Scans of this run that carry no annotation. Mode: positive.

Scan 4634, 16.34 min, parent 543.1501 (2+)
strong (>30%): 283.0694

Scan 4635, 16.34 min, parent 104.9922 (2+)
strong (>30%): 50.5102 53.6730 56.9386 62.4435 62.6675 72.4416 75.8887 84.1919 91.3297 114.8548 118.0227 119.9045

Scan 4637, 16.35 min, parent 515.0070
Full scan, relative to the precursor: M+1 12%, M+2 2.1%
strong (>30%): 104.9922 186.9953
weak (<5%): 268.9980

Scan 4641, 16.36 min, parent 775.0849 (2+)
strong (>30%): 283.0693
weak (<5%): 365.0721 387.0540

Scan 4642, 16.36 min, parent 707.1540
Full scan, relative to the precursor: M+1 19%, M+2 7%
strong (>30%): 283.0694
weak (<5%): 543.1508

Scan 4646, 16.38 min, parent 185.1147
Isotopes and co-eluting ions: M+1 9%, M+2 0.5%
strong (>30%): 185.1148
weak (<5%): 64.9934 76.7472 87.3962 88.6027 94.6217 99.3847 120.6197 136.3235 144.4005 146.7671

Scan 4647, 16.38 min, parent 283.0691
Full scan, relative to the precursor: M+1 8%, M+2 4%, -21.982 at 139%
strong (>30%): 283.0694
weak (<5%): 104.9923 152.9591 239.0431

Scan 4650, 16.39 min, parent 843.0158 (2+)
strong (>30%): 104.9922 186.9953 268.9979

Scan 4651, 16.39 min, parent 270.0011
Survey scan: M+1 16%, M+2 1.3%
strong (>30%): 104.9923 105.9957

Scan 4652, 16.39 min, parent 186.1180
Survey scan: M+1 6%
strong (>30%): 186.1182
weak (<5%): 52.9793 87.9129 96.0848 135.1001 177.1977

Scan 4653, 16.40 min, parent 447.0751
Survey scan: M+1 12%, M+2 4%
strong (>30%): 283.0694

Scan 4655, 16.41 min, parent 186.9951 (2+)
strong (>30%): 104.9923

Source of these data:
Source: Mus musculus
Instrument: Thermo Exactive Plus Orbitrap
Genotype: wild type
Time: 9 h
Treatment: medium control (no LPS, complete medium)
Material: bone marrow-derived macrophages
Method: HILIC, positive mode
Sample: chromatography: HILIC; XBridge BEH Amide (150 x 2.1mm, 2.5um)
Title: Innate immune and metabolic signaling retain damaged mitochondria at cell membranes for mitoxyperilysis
